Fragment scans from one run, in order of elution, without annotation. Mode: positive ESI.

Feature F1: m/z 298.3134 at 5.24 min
strong (>30%): 98.0963 116.9698 137.9261 138.9310 143.9476 144.9370 152.9516 179.0109 255.1373 288.8964
medium (5-30%): 99.8570 124.9402 176.9407 197.9668 282.2811

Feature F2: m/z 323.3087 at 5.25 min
strong (>30%): 323.3045
medium (5-30%): 81.0706 90.9116 94.9627 99.0463 100.0500 105.9562 134.9932 154.9463 158.9440 193.8797 207.0659 211.8701 229.1204 230.8846 247.9126 253.8857 268.3022 281.8711 284.2857 289.8962 290.8938 294.9191 300.8772

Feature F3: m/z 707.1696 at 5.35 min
strong (>30%): 707.1725
weak (<5%): 75.0433 135.0815 167.0520 223.0762 225.0463 227.0266 228.0398 236.0070 285.0241 286.0037 287.0108 288.9966 300.0768 301.0715 302.0663 303.0553 357.0697 358.0721 361.0251 371.1595 373.1038 420.2873 447.1306 448.1238 532.4291

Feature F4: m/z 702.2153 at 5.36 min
strong (>30%): 91.0572 223.0653 225.0441 285.0101 299.0630 355.0702 356.0722 359.0280 371.1017 429.0893
medium (5-30%): 73.0458 149.0463 167.0565 224.0670 226.0452 281.0536 286.0113 297.0819 300.0652 301.0596 303.0175 343.0014 357.0655 360.0269 372.1020 373.0794 430.0919 445.1175

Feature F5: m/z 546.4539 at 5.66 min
strong (>30%): 298.3103 546.4489
medium (5-30%): 91.0561 107.0820 136.0760 197.8804 282.3192 283.3209 296.3354 298.9715 299.3131 432.3868 459.9747 479.1712
weak (<5%): 81.0693 108.0502 135.0802 147.1177 149.0947 155.0850 201.1101 252.8734 264.1463 346.7804 350.3156 411.0984 518.4402 528.4837

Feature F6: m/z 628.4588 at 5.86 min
strong (>30%): 282.3154 298.3094 322.3132 368.3122 628.4580
medium (5-30%): 91.0539 175.1150 280.3013 283.3219 296.3292 299.3130 323.3214 338.3443 366.3439 384.3490 498.4384 542.4218 543.4667
weak (<5%): 84.0423 84.0816 119.0838 147.0813 149.0459 324.3215 325.3330 385.3451 480.2980 569.4226

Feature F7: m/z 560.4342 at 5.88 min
strong (>30%): 560.4330
medium (5-30%): 282.3142 298.3105
weak (<5%): 91.0535 105.0691 135.0452 143.0891 145.1011 147.1178 159.0759 171.1175 173.0992 175.1151 189.1282 191.1051 193.1394 199.1124 217.1210 229.1177 231.1372 245.1182 247.1339 263.1297 283.2972 283.3196 293.1344 299.3123 532.4344

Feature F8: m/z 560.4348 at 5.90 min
strong (>30%): 560.4329
medium (5-30%): 145.1015 147.1181 171.1181 175.1113 282.3173 298.3104
weak (<5%): 91.0549 105.0710 107.0840 117.0717 119.0859 131.0878 135.0290 143.0872 148.1218 173.0962 191.1092 199.1110 217.1243 229.1222 245.1167 247.1317 263.1269 280.2993 283.3190 299.3181 370.3377

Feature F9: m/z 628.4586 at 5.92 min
strong (>30%): 331.1526 628.4602
medium (5-30%): 119.0869 144.0656 147.1191 282.3175 298.3114 320.2937 332.1546 368.3142 498.4277 542.4224
weak (<5%): 105.0696 116.0643 142.0796 157.1017 226.0424 245.1186 280.2914 280.3123 283.3190 299.0686 299.3166 331.1082 333.1620 355.0736 369.3232 543.4282

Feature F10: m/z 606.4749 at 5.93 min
strong (>30%): 282.3174 606.4778
medium (5-30%): 107.0509 163.0771 270.3163 283.3183 376.3649 432.3835
weak (<5%): 71.0847 91.0497 93.0700 107.0865 125.0603 135.0788 143.0849 145.0679 162.9998 195.1053 280.3037 298.3125 336.9955 350.3184 396.3882 417.0530 433.3925 465.1515 469.0926 559.9885

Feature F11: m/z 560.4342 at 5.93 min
strong (>30%): 282.3174 298.3129 560.4311
medium (5-30%): 83.0499 93.0682 94.0726 98.0940 101.0261 110.0387 129.0784 145.0605 145.0990 152.1147 158.9644 171.1455 173.1293 175.1129 193.1293 199.0016 206.8882 226.9508 246.9083 275.7097 283.3288 293.1544 299.3110 424.0172 516.4452

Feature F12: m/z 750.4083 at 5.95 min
strong (>30%): 709.3846 710.3880 711.3856
medium (5-30%): 693.3544 695.3509
weak (<5%): 147.1202 219.0944 269.1045 271.0747 299.0260 317.0403 331.1488 333.0725 387.2090 471.1470 487.1877 488.1906 489.1867 521.2352 631.4255 637.2943 653.3286 655.3273 694.3618 696.3455 709.1817 712.3855

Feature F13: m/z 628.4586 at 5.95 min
strong (>30%): 628.4613
medium (5-30%): 144.0676 175.1108 280.3053 282.3164 298.3099 331.1480 368.3170 542.4057
weak (<5%): 85.0980 90.9763 91.0536 127.1532 129.0704 137.0602 147.1173 156.9670 161.0962 184.8921 203.0737 226.0348 283.3206 284.3201 286.1399 299.3151 312.1528 324.3279 332.1555

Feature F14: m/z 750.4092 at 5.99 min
strong (>30%): 709.3837 710.3853 711.3831
medium (5-30%): 693.3515 694.3565 695.3510
weak (<5%): 147.1169 269.0954 317.0418 331.1452 333.0669 387.2073 471.1557 473.1608 487.1835 489.1852 521.2302 631.4272 637.2860 653.3156 677.3207 696.3569 709.2576 712.3801

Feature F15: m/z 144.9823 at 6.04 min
strong (>30%): 121.9657 131.9623
medium (5-30%): 98.9550 118.9629 139.9737

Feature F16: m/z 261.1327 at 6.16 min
strong (>30%): 261.1305
medium (5-30%): 79.0211 81.0145 116.9755 143.0699 154.9500 162.0926 170.9922 172.9602 187.0920 228.8924 251.9097
weak (<5%): 92.9478 110.9609 117.9756 125.9615 126.9682 131.0475 151.0800 152.9915 172.9841 188.9859 189.0052 198.9607 205.1222 219.1296 245.0685 245.1550

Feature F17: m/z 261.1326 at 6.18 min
strong (>30%): 261.1326
medium (5-30%): 74.9394 88.8632 131.0530 140.9370 145.1003 152.9849 164.9190 170.9950 179.1042 189.0102 200.9582 245.1631
weak (<5%): 120.9283 122.0583 132.0578 156.9484 158.0689 161.0982 161.1518 181.9918 190.9868 194.0080 196.9751 226.9021 228.8977 251.9062 256.8945

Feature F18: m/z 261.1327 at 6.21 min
strong (>30%): 261.1316
medium (5-30%): 74.9359 152.9846 155.0901 164.9368 170.9949 175.1083 176.0733 194.0154 206.1140 211.8824 220.8700 228.8892 246.9123
weak (<5%): 118.0786 120.9615 124.0781 133.1009 143.0789 151.9596 152.8666 155.0645 161.1036 162.0708 180.9868 186.9181 190.9768 191.9881

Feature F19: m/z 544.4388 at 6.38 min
strong (>30%): 192.1013 282.3167 431.3779 544.4401
medium (5-30%): 136.0797 137.0825 150.0911 161.0981 193.1059 283.3152 388.3656 431.3276 432.3813 526.4291
weak (<5%): 110.0641 133.0634 145.0677 147.0811 149.0843 151.0937 178.0732 203.1111 206.1219 318.2397 318.2752 332.3328 388.3046 445.3961

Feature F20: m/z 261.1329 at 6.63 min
strong (>30%): 261.1318
medium (5-30%): 156.9573 161.1018
weak (<5%): 74.9374 85.9424 91.0537 95.0470 97.0642 105.0704 107.0495 107.9503 123.0469 123.0812 128.0659 133.1070 152.9517 161.9726 163.1150 170.9232 170.9492 176.0000 180.9935 194.0142 213.8840 228.8971 230.8711 238.8788 256.8887

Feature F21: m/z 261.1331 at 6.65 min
strong (>30%): 261.1302
medium (5-30%): 79.0227 116.9734 170.9962
weak (<5%): 79.0832 104.9949 105.0710 122.8986 123.0829 128.0628 129.0646 130.0803 132.0515 133.0667 146.0712 152.9876 155.9504 175.9960 189.0140 193.8582 194.0092 198.9608 200.0244 211.1817 237.9953 238.8765

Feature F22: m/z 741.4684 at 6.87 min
strong (>30%): 439.2037 495.2672 551.3303 607.3948 663.4573 664.4595
medium (5-30%): 327.0778 383.1399 384.1453 440.2071 496.2667 497.2777 552.3333 608.3951 665.4713 685.4409
weak (<5%): 147.1165 251.0467 307.1085 328.0791 363.1665 385.1400 439.1441 495.1772 551.2348 609.3962 664.4083 686.4487

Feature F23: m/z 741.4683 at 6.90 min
strong (>30%): 383.1413 439.2040 495.2680 496.2706 551.3339 607.3934 663.4550
medium (5-30%): 251.0481 307.1076 327.0770 439.1559 440.2074 552.3348 608.3994 664.4521 685.4361
weak (<5%): 107.9682 147.1168 308.1146 384.1445 441.2097 495.1960 497.2681 608.3466 609.3911 664.3778 665.4462 741.4760

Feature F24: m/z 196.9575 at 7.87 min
strong (>30%): 134.9574 152.9673
medium (5-30%): 72.9366 79.0165 87.9524 90.9485 104.9024 108.9248 118.9410 119.9604 122.9620 127.9736 136.9375 140.9151 146.0737 150.9521 151.9503 154.9492 159.0053 168.9733 170.9693 174.9625 178.9517 193.0037
weak (<5%): 126.9361 138.0667 150.9976 167.1111

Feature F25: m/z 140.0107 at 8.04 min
strong (>30%): 97.0082 99.0034
medium (5-30%): 75.9726 76.9619 77.9686 78.9532 78.9949 88.9893 90.9880 92.9858 104.0128 104.9048 104.9921 106.9526 109.9785 110.0048 116.9956 119.0162 120.0137 122.0192 122.9890 123.9723 124.9649 125.9712 137.9501
weak (<5%): 81.0345 97.9965 117.0131

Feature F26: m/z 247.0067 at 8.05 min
strong (>30%): 125.0014 143.0127 143.9834 159.0076 168.9920 171.9058 186.9285 187.0024
medium (5-30%): 90.9028 97.0078 99.0037 108.9147 125.9707 140.9972 153.8949 166.9982 168.9196 189.9170 204.9392
weak (<5%): 78.9917 79.0188 109.9780 126.9255 126.9809 142.9732 154.8964 185.0061 188.9251

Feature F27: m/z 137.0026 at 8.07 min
strong (>30%): 86.9918 95.0091 95.9983
medium (5-30%): 76.9977 77.9864 86.0025 87.9970 97.0025 99.0086 104.0139 116.0056 125.0124
weak (<5%): 74.0109 83.9878 86.0385 87.0721 87.9343 88.9902 91.9772 98.9662 102.9515 103.9653 105.0099 109.9965 112.8786 113.0192 118.9492 120.0022

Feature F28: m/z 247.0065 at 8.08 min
strong (>30%): 143.0121 159.0079 186.9298 187.0029
medium (5-30%): 90.9019 108.9141 125.0009 125.9748 140.9949 143.9835 153.8955 168.9184 168.9916 171.9043 171.9781 189.9157
weak (<5%): 79.0177 109.9791 126.9256 127.9870 133.1064 142.9784 151.1180 166.9958 169.9227 173.9034 185.0085 188.0083

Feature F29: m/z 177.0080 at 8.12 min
strong (>30%): 95.0089 96.0064 104.0144
medium (5-30%): 76.9972 86.0030 86.9976 97.0030 105.0129 116.0061 117.0036 118.0015 125.0112 126.0092 146.0085 147.0052
weak (<5%): 79.0219 87.9836 87.9972 95.0609 97.9995 106.0087 107.0022 107.9934 108.9916 118.9939 138.0009 159.0088 174.9850

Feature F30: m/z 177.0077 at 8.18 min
strong (>30%): 95.0091 104.0142
medium (5-30%): 77.9870 86.0021 86.9969 87.9947 96.0053 97.0049 105.0124 108.9971 116.0050 117.0041 118.0013 125.0118 126.0089 146.0071 147.0058
weak (<5%): 76.9994 78.9889 79.0205 88.9958 100.9434 106.0100 107.0011 107.9961 108.0218 118.9485 148.0010

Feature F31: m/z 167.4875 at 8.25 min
strong (>30%): 99.9997 101.9985 108.0174 109.0068 134.9203 134.9572 152.9302 152.9662
medium (5-30%): 72.9382 78.0118 78.9976 87.9078 90.9469 92.9954 95.0083 97.0066 101.0005 110.0130 111.0067 116.9085 118.9248 120.9401 123.9907 133.9885 135.9737 138.9923 150.9543 153.9363

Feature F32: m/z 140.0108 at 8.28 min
strong (>30%): 78.9957 88.9901 97.0071 99.0045
medium (5-30%): 76.9641 80.9918 93.9812 96.9491 98.0043 105.9654 106.0085 106.9517 108.9977 109.9780 110.0111 118.0151 118.9993 120.0259 120.9891 122.9694 122.9886 124.9999 125.9728 127.9503 131.9923
weak (<5%): 108.9608 117.0111 124.9638

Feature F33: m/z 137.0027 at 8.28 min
strong (>30%): 77.9869 86.9923 95.0088 95.9989 104.0152 125.0118
medium (5-30%): 70.9418 76.9965 86.0005 87.9961 100.0242 116.0060 116.9990
weak (<5%): 72.9352 74.9719 76.9837 78.9149 80.0014 80.9816 87.9273 92.8600 95.0481 97.0037 102.9528 105.0069 109.9875 116.9726 126.0042

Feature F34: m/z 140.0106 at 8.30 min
strong (>30%): 97.0069 99.0036 124.9685
medium (5-30%): 78.9600 78.9940 80.9950 86.9913 88.9895 90.9596 90.9995 95.0115 95.9814 96.0074 96.0305 101.9918 106.9568 110.0090 117.0149 119.0135 119.9736 122.9651 122.9858 125.0012 125.9735 129.0022
weak (<5%): 113.0276 120.9898

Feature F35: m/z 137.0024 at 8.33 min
strong (>30%): 77.9870 86.0031 86.9929 95.0099 95.9989 104.0138
medium (5-30%): 78.0078 91.9879 94.9866 97.0045 100.0116 102.9511 111.8847 116.0058 120.9611 125.0124
weak (<5%): 76.9962 87.0536 105.0061 119.9076 122.9517 134.9412

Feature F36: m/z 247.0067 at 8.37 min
strong (>30%): 143.0133 159.0078 168.9924 186.9280 187.0018
medium (5-30%): 90.9053 91.0581 107.0848 119.0866 125.0028 125.9750 140.9975 143.9844 153.8941 160.0108 166.9938 168.9170 171.9042 189.1360 189.9182
weak (<5%): 93.0682 105.0436 126.9215 131.0840 133.0672 143.0809 145.9818 163.0802

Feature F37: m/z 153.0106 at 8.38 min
strong (>30%): 90.9477 97.0071
medium (5-30%): 72.9368 78.9967 79.0214 88.9914 90.9797 100.9446 101.0145 104.9945 106.9752 108.9866 109.0128 110.0189 117.9216 118.0175 122.9709 123.0087 132.0144 138.9528 139.0032 140.9800 141.0169 141.9900 143.0015 150.9635
weak (<5%): 120.9447 125.9583

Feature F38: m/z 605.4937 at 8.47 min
strong (>30%): 152.9478 170.9578 545.4877
medium (5-30%): 123.9932 155.9375 159.0040 172.9560 173.9448 188.9681 246.9304 266.9268 321.9217 453.9467 489.9828 516.1526 536.4787 544.4918 546.0002 546.4899 547.4825 565.9664 575.4401 575.4886 575.9902
weak (<5%): 137.9229 247.9337 319.9347 341.9758

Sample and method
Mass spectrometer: Maxis II HD Bruker q-TOF
Sample: run type: standard
Dataset: NIH NPAC ACONN Natural Products 2179 Standards analyzed by untargeted LC-MS/MS in positive ion mode part 2
